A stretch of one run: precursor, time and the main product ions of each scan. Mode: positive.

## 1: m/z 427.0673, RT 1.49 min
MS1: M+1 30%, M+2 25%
53.8237|83 57.4687|82
57.6645|100 63.7925|95
71.1999|99 73.4041|100
73.5621|83 161.6175|95

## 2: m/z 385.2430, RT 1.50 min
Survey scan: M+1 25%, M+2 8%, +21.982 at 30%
71.5184|31 72.3809|29
77.2924|29 105.4593|37
126.5961|33 143.7076|34
165.1670|34 175.0450|100
201.5243|35 203.8416|33

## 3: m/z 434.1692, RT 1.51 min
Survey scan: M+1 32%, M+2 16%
60.7011|68 66.3471|64
82.4937|79 91.0581|100
130.8932|62 223.4228|68
319.3876|88

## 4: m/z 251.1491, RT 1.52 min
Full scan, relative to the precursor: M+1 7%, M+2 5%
149.0449|11 167.0554|100
169.0346|5 209.1024|23

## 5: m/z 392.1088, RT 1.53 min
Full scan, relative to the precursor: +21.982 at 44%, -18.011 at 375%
91.0581|100 140.8464|38
149.0227|72 159.1362|41
169.0520|49 172.9061|39
227.0398|74 228.0395|57
232.8913|47 302.0589|80

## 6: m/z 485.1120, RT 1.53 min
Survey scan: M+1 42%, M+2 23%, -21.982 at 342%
117.8641|1 120.9109|1
262.1592|1 469.0695|1
485.1125|100

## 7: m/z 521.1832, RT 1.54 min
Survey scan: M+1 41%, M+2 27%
59.0613|100

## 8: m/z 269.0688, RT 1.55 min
92.0915|4 104.9929|9
167.0553|45 209.1023|16
227.0219|100 229.0013|46
229.0205|6 245.0321|9
247.0114|29

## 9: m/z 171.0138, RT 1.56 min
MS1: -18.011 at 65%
72.0454|42 89.0713|55
122.8729|33 128.1066|29
171.0141|100

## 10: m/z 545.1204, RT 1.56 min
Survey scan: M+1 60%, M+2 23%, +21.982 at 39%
209.9223|41 299.0643|71
320.0449|41 469.0697|77
485.1007|100 487.0789|81

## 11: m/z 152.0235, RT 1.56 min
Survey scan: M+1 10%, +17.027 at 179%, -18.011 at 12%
53.3066|75 57.6927|82
135.3700|100 152.0256|96

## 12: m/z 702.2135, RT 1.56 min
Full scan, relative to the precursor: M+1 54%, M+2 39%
157.9907|76 223.0642|93
289.2542|84 355.0682|100
622.7072|89

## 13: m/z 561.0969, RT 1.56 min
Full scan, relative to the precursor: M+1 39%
58.3172|45 79.7065|45
85.5141|45 106.4688|53
117.2691|44 145.5117|46
165.6818|46 209.4929|42
233.3331|45 501.0730|100

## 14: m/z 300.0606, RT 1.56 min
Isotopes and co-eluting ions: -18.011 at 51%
70.9386|1 73.0477|1
91.0579|2 269.9969|2
282.0514|4 284.0276|8
285.0291|1 286.0290|13
300.0623|100

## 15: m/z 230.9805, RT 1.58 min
52.0377|73 52.9535|68
65.9304|83 92.0421|82
107.9492|88 171.1394|100

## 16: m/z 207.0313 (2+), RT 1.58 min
167.0554|26 225.0428|100
227.0217|19

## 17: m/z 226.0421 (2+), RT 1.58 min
143.0363|6 226.0429|79
228.0407|100 229.9978|5
230.0213|10

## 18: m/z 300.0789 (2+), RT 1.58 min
282.0522|7 284.0300|7
286.0277|15 302.0597|100

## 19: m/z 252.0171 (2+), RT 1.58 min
149.0446|8 150.0451|12
167.0555|58 168.0557|100
209.1031|5 210.1028|27
229.0011|25 230.9988|6
247.0108|12 249.0099|6

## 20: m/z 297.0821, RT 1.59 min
73.0476|14 91.0579|17
225.0427|16 265.0204|5
266.9992|19 281.0508|37
283.0302|100

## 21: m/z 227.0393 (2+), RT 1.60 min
149.0449|12 167.0554|100
169.0347|7 227.0406|10
229.0012|9 229.0370|7
247.0118|5

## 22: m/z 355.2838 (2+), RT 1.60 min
73.0476|37 91.0580|100
268.9782|8 285.0094|64
303.0199|8

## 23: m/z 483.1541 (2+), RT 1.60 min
91.0582|71 164.2727|39
224.0645|49 225.0605|59
226.0412|62 226.0620|45
246.0470|37 300.0619|54
301.0589|49 302.0597|100

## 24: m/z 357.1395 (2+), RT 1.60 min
91.0580|16 281.0504|6
283.0300|9 287.0069|6
299.0616|100

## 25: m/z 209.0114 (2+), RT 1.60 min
149.0448|14 167.0554|100
169.0347|5

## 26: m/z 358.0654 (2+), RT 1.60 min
91.0580|12 191.1065|6
282.0508|5 284.0314|8
288.0074|5 299.0622|18
300.0622|100

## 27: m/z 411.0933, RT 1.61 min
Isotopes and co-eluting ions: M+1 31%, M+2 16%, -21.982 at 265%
90.8794|2 126.0385|2
215.0006|2 296.0660|2
411.0934|100

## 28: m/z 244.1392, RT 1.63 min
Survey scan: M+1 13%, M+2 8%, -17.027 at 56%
101.0087|11 119.0191|100
137.0295|64 142.0350|58
160.0454|28 161.0658|80
179.0763|76 184.0819|5

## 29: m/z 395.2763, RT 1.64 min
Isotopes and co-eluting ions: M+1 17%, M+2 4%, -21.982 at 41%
93.0672|7 210.1205|9
347.2794|10 395.2765|100

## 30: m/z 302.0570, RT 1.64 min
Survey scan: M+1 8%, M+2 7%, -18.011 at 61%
55.5795|5 73.4169|6
131.6934|6 248.2590|6
286.0293|6 302.0598|100

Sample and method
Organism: Homo sapiens
Instrument: Thermo Scientific Q Exactive Orbitrap
Sample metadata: material: cerebrospinal fluid; clinical group: secondary progressive multiple sclerosis; time: 6 months after transplantation; treatment: intracerebroventricular transplantation of allogeneic neural stem cells; method: lipidomics positive mode; time group: FU6
Data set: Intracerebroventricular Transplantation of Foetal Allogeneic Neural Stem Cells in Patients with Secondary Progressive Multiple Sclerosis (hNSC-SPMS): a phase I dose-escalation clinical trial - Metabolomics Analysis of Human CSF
